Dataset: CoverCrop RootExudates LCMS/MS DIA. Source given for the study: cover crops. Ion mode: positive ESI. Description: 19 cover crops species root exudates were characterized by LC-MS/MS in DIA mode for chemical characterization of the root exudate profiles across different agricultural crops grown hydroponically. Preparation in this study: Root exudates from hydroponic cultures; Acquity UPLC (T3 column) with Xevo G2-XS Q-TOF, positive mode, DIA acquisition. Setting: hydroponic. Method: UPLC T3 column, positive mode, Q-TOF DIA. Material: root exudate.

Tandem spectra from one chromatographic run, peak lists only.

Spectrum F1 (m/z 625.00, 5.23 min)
mz=563.3767; I=100
mz=226.1587; I=94
mz=96.0811; I=92
mz=114.0916; I=49
mz=91.0546; I=45
mz=238.1582; I=43
mz=130.0850; I=40
mz=105.0700; I=39
mz=450.2429; I=37
mz=115.0542; I=34
mz=131.0848; I=31
mz=331.2086; I=30
mz=149.0959; I=28
mz=119.0855; I=28
mz=564.3799; I=28
mz=93.0699; I=27
mz=263.1258; I=26
mz=260.2013; I=26

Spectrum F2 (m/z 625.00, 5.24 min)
mz=96.0810; I=100
mz=563.3761; I=65
mz=226.1581; I=46
mz=450.2430; I=35
mz=91.0544; I=32
mz=260.2006; I=28
mz=105.0700; I=27
mz=114.0916; I=27
mz=131.0850; I=25
mz=238.1578; I=24
mz=204.1746; I=22
mz=115.0541; I=22
mz=93.0697; I=21
mz=263.1262; I=20
mz=119.0857; I=19
mz=149.0960; I=19
mz=121.1006; I=18
mz=564.3790; I=18

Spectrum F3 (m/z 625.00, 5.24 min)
mz=96.0809; I=100
mz=563.3770; I=53
mz=450.2422; I=34
mz=260.2013; I=32
mz=226.1583; I=29
mz=204.1746; I=27
mz=91.0544; I=26
mz=105.0700; I=21
mz=131.0845; I=19
mz=114.0913; I=19
mz=93.0700; I=18
mz=115.0544; I=17
mz=121.1004; I=16
mz=238.1576; I=16
mz=119.0858; I=16
mz=168.0660; I=15
mz=149.0960; I=15
mz=263.1259; I=15

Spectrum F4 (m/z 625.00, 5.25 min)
mz=96.0809; I=100
mz=563.3769; I=44
mz=450.2431; I=35
mz=260.2012; I=32
mz=204.1750; I=30
mz=91.0543; I=24
mz=226.1584; I=24
mz=131.0852; I=19
mz=105.0698; I=18
mz=168.0662; I=17
mz=93.0697; I=17
mz=114.0913; I=17
mz=146.0966; I=17
mz=149.0959; I=16
mz=115.0543; I=15
mz=121.1004; I=15
mz=119.0855; I=15
mz=331.2086; I=15

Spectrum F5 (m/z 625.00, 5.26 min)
mz=96.0809; I=100
mz=563.3763; I=39
mz=204.1743; I=34
mz=260.2008; I=30
mz=450.2426; I=29
mz=226.1585; I=29
mz=91.0543; I=28
mz=331.2083; I=27
mz=131.0843; I=22
mz=114.0914; I=22
mz=105.0699; I=21
mz=93.0700; I=19
mz=146.0964; I=18
mz=149.0957; I=18
mz=121.1007; I=17
mz=238.1573; I=17
mz=168.0662; I=16
mz=115.0541; I=16

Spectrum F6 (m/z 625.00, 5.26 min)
mz=96.0809; I=100
mz=331.2087; I=58
mz=226.1586; I=46
mz=91.0542; I=39
mz=204.1746; I=37
mz=563.3763; I=37
mz=114.0915; I=33
mz=260.2007; I=30
mz=450.2438; I=29
mz=131.0843; I=29
mz=149.0959; I=29
mz=105.0698; I=28
mz=238.1582; I=28
mz=115.0541; I=25
mz=121.1004; I=23
mz=93.0698; I=23
mz=119.0853; I=22
mz=224.1428; I=21

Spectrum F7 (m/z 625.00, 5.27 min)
mz=331.2083; I=100
mz=96.0810; I=73
mz=226.1582; I=66
mz=91.0545; I=50
mz=114.0913; I=48
mz=238.1576; I=41
mz=105.0701; I=40
mz=131.0847; I=38
mz=149.0957; I=36
mz=115.0543; I=35
mz=224.1430; I=33
mz=563.3759; I=32
mz=119.0854; I=31
mz=204.1743; I=30
mz=121.1001; I=29
mz=210.1296; I=28
mz=93.0697; I=25
mz=128.0628; I=24

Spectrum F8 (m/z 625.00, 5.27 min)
mz=331.2090; I=100
mz=226.1580; I=60
mz=114.0915; I=43
mz=91.0541; I=41
mz=238.1579; I=41
mz=105.0699; I=34
mz=308.2216; I=32
mz=131.0845; I=31
mz=224.1419; I=30
mz=149.0954; I=29
mz=96.0809; I=28
mz=119.0853; I=28
mz=115.0544; I=27
mz=121.1008; I=23
mz=323.1332; I=23
mz=128.0629; I=21
mz=93.0699; I=20
mz=145.0998; I=19

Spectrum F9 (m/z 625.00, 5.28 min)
mz=331.2090; I=100
mz=226.1583; I=48
mz=308.2216; I=38
mz=238.1582; I=38
mz=91.0544; I=37
mz=114.0912; I=37
mz=105.0699; I=32
mz=224.1427; I=27
mz=131.0845; I=27
mz=115.0545; I=26
mz=119.0852; I=26
mz=149.0961; I=24
mz=290.2112; I=24
mz=263.1270; I=20
mz=128.0630; I=19
mz=121.1000; I=19
mz=560.3931; I=17
mz=332.2137; I=16

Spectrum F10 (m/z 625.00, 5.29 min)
mz=331.2086; I=100
mz=226.1584; I=42
mz=238.1581; I=41
mz=308.2222; I=35
mz=114.0912; I=33
mz=91.0543; I=31
mz=105.0700; I=29
mz=115.0544; I=26
mz=131.0852; I=22
mz=149.0961; I=21
mz=290.2111; I=21
mz=119.0851; I=21
mz=224.1418; I=21
mz=263.1257; I=20
mz=128.0636; I=20
mz=332.2126; I=18
mz=385.1461; I=18
mz=222.1280; I=15

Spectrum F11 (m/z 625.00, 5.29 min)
mz=331.2086; I=100
mz=238.1587; I=55
mz=226.1587; I=43
mz=114.0915; I=31
mz=105.0700; I=31
mz=91.0543; I=29
mz=115.0544; I=23
mz=308.2219; I=22
mz=119.0855; I=21
mz=149.0963; I=21
mz=131.0844; I=20
mz=385.1481; I=17
mz=332.2134; I=17
mz=263.1258; I=17
mz=224.1428; I=15
mz=415.1913; I=15
mz=121.0999; I=14
mz=290.2110; I=14

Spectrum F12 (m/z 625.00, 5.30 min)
mz=331.2089; I=100
mz=238.1589; I=60
mz=226.1588; I=40
mz=114.0913; I=27
mz=91.0545; I=25
mz=105.0699; I=25
mz=563.3767; I=21
mz=284.1263; I=20
mz=115.0542; I=19
mz=332.2132; I=18
mz=119.0852; I=17
mz=131.0850; I=17
mz=149.0962; I=16
mz=263.1256; I=16
mz=128.0627; I=13
mz=145.1002; I=12
mz=121.1004; I=11
mz=93.0702; I=11

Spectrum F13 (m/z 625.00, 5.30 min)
mz=331.2086; I=100
mz=238.1587; I=60
mz=226.1583; I=39
mz=563.3762; I=29
mz=284.1258; I=28
mz=114.0913; I=27
mz=91.0544; I=26
mz=105.0697; I=25
mz=115.0540; I=19
mz=332.2133; I=18
mz=131.0845; I=17
mz=263.1252; I=17
mz=119.0855; I=16
mz=149.0961; I=15
mz=128.0625; I=13
mz=210.1286; I=13
mz=145.1006; I=11
mz=121.1006; I=11

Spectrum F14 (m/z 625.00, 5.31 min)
mz=331.2086; I=100
mz=238.1586; I=58
mz=563.3763; I=51
mz=284.1259; I=38
mz=226.1579; I=36
mz=114.0915; I=28
mz=91.0541; I=26
mz=105.0698; I=24
mz=131.0847; I=20
mz=263.1256; I=20
mz=115.0542; I=19
mz=332.2134; I=19
mz=119.0855; I=18
mz=149.0960; I=16
mz=564.3795; I=15
mz=288.1952; I=14
mz=128.0631; I=14
mz=145.1010; I=13

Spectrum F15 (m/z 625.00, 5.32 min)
mz=331.2087; I=100
mz=563.3770; I=73
mz=238.1585; I=64
mz=284.1257; I=52
mz=226.1584; I=41
mz=114.0913; I=33
mz=91.0542; I=29
mz=105.0698; I=27
mz=131.0846; I=25
mz=263.1261; I=23
mz=564.3796; I=22
mz=115.0545; I=22
mz=119.0852; I=20
mz=332.2148; I=19
mz=288.1957; I=19
mz=149.0963; I=19
mz=128.0628; I=18
mz=145.1009; I=16

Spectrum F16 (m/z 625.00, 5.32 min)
mz=331.2091; I=100
mz=563.3768; I=79
mz=238.1589; I=64
mz=284.1259; I=58
mz=226.1586; I=55
mz=114.0916; I=42
mz=91.0544; I=33
mz=105.0700; I=27
mz=131.0845; I=27
mz=564.3801; I=25
mz=263.1266; I=23
mz=332.2144; I=23
mz=115.0544; I=22
mz=149.0963; I=20
mz=119.0855; I=20
mz=145.1008; I=17
mz=128.0631; I=17
mz=230.1908; I=17

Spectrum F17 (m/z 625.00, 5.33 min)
mz=331.2085; I=100
mz=563.3765; I=86
mz=226.1585; I=79
mz=238.1583; I=50
mz=114.0914; I=41
mz=284.1263; I=37
mz=91.0542; I=31
mz=105.0701; I=26
mz=131.0847; I=26
mz=472.2547; I=23
mz=451.2770; I=23
mz=564.3796; I=23
mz=332.2143; I=22
mz=119.0857; I=20
mz=115.0543; I=20
mz=149.0955; I=18
mz=263.1256; I=18
mz=196.1123; I=18

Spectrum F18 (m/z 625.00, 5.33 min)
mz=331.2087; I=100
mz=226.1589; I=95
mz=563.3763; I=87
mz=114.0914; I=46
mz=238.1582; I=40
mz=472.2547; I=37
mz=451.2764; I=30
mz=91.0540; I=28
mz=564.3793; I=27
mz=131.0848; I=22
mz=332.2153; I=22
mz=105.0696; I=21
mz=284.1259; I=20
mz=263.1270; I=19
mz=149.0962; I=19
mz=227.1641; I=19
mz=115.0541; I=19
mz=119.0851; I=18

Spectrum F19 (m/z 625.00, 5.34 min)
mz=226.1588; I=100
mz=331.2086; I=88
mz=563.3766; I=81
mz=472.2552; I=55
mz=114.0914; I=45
mz=238.1585; I=37
mz=451.2767; I=32
mz=91.0542; I=31
mz=105.0700; I=23
mz=564.3798; I=23
mz=472.7578; I=22
mz=332.2151; I=21
mz=131.0844; I=20
mz=227.1637; I=20
mz=149.0963; I=20
mz=263.1255; I=19
mz=119.0858; I=19
mz=115.0543; I=19

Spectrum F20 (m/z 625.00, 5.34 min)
mz=226.1587; I=100
mz=331.2086; I=82
mz=472.2553; I=77
mz=563.3763; I=73
mz=114.0914; I=51
mz=238.1580; I=43
mz=91.0544; I=40
mz=472.7578; I=32
mz=263.1257; I=26
mz=105.0703; I=26
mz=131.0851; I=25
mz=451.2768; I=25
mz=149.0964; I=23
mz=115.0544; I=23
mz=210.1306; I=23
mz=168.1015; I=22
mz=227.1649; I=21
mz=332.2154; I=21

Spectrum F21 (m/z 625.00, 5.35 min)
mz=226.1586; I=100
mz=331.2086; I=88
mz=472.2551; I=87
mz=238.1584; I=73
mz=563.3759; I=71
mz=114.0914; I=65
mz=91.0542; I=57
mz=105.0702; I=35
mz=149.0955; I=35
mz=472.7567; I=34
mz=115.0541; I=34
mz=263.1265; I=34
mz=131.0847; I=32
mz=168.1010; I=31
mz=210.1306; I=30
mz=119.0856; I=27
mz=121.1003; I=26
mz=228.1651; I=24

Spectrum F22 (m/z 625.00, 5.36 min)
mz=238.1587; I=100
mz=226.1586; I=100
mz=331.2088; I=94
mz=114.0914; I=79
mz=563.3762; I=79
mz=91.0541; I=73
mz=472.2555; I=67
mz=105.0700; I=48
mz=115.0545; I=47
mz=263.1263; I=46
mz=131.0854; I=44
mz=149.0964; I=42
mz=119.0856; I=40
mz=128.0631; I=37
mz=121.1004; I=35
mz=168.1017; I=35
mz=240.1745; I=33
mz=228.1648; I=32

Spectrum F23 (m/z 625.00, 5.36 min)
mz=238.1586; I=100
mz=563.3768; I=86
mz=226.1583; I=79
mz=331.2089; I=69
mz=114.0915; I=63
mz=91.0545; I=55
mz=240.1745; I=44
mz=105.0702; I=42
mz=149.0959; I=39
mz=115.0539; I=38
mz=131.0850; I=36
mz=119.0852; I=30
mz=472.2563; I=28
mz=387.2033; I=28
mz=263.1250; I=27
mz=121.1005; I=27
mz=93.0698; I=26
mz=198.1137; I=25

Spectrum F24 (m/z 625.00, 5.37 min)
mz=238.1586; I=100
mz=563.3768; I=87
mz=226.1588; I=84
mz=114.0914; I=50
mz=240.1743; I=48
mz=91.0545; I=45
mz=331.2085; I=39
mz=105.0697; I=36
mz=387.2060; I=32
mz=115.0546; I=32
mz=131.0847; I=31
mz=149.0959; I=31
mz=230.1905; I=26
mz=119.0853; I=26
mz=564.3796; I=26
mz=128.0629; I=25
mz=198.1125; I=25
mz=210.1288; I=23

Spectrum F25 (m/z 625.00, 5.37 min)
mz=226.1587; I=100
mz=238.1581; I=94
mz=563.3766; I=77
mz=240.1738; I=42
mz=114.0909; I=41
mz=91.0543; I=40
mz=387.2068; I=37
mz=105.0698; I=34
mz=198.1132; I=30
mz=149.0958; I=27
mz=119.0851; I=27
mz=131.0846; I=27
mz=115.0542; I=27
mz=210.1275; I=25
mz=227.1647; I=25
mz=230.1906; I=25
mz=236.0590; I=25
mz=331.2075; I=24

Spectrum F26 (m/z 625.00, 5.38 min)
mz=226.1588; I=100
mz=238.1586; I=69
mz=563.3768; I=49
mz=114.0915; I=34
mz=387.2072; I=33
mz=240.1742; I=29
mz=91.0542; I=29
mz=210.1306; I=28
mz=198.1125; I=27
mz=105.0700; I=27
mz=236.0594; I=25
mz=125.0235; I=24
mz=115.0545; I=24
mz=149.0961; I=21
mz=153.0904; I=21
mz=131.0851; I=21
mz=230.1901; I=21
mz=119.0859; I=20

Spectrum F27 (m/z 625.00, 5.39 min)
mz=226.1584; I=100
mz=238.1579; I=53
mz=114.0914; I=39
mz=91.0542; I=31
mz=387.2053; I=30
mz=236.0593; I=30
mz=198.1121; I=29
mz=563.3745; I=29
mz=125.0233; I=28
mz=105.0699; I=27
mz=153.0907; I=24
mz=115.0541; I=23
mz=210.1295; I=23
mz=230.1902; I=23
mz=227.1639; I=22
mz=149.0956; I=22
mz=240.1736; I=21
mz=131.0842; I=20

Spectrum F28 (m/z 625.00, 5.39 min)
mz=226.1587; I=100
mz=114.0913; I=46
mz=238.1579; I=46
mz=198.1130; I=40
mz=91.0542; I=37
mz=236.0592; I=36
mz=125.0236; I=34
mz=105.0700; I=31
mz=230.1896; I=30
mz=387.2052; I=29
mz=153.0906; I=29
mz=149.0959; I=26
mz=115.0538; I=25
mz=131.0846; I=25
mz=119.0852; I=24
mz=142.0501; I=23
mz=227.1645; I=21
mz=128.0623; I=20

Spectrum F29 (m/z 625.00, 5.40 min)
mz=226.1588; I=100
mz=114.0917; I=67
mz=238.1583; I=52
mz=91.0544; I=52
mz=198.1131; I=48
mz=236.0598; I=43
mz=105.0700; I=43
mz=125.0234; I=41
mz=451.2769; I=41
mz=230.1904; I=41
mz=153.0912; I=38
mz=149.0963; I=37
mz=115.0545; I=37
mz=131.0847; I=36
mz=288.1960; I=35
mz=119.0855; I=34
mz=128.0628; I=33
mz=228.1648; I=33

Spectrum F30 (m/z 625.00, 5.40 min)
mz=226.1583; I=100
mz=114.0911; I=92
mz=451.2768; I=89
mz=91.0542; I=70
mz=238.1577; I=62
mz=105.0697; I=60
mz=198.1133; I=58
mz=230.1904; I=51
mz=149.0957; I=51
mz=115.0542; I=50
mz=288.1947; I=49
mz=236.0591; I=48
mz=228.1650; I=47
mz=131.0848; I=46
mz=125.0234; I=45
mz=222.1285; I=45
mz=153.0911; I=44
mz=119.0852; I=43
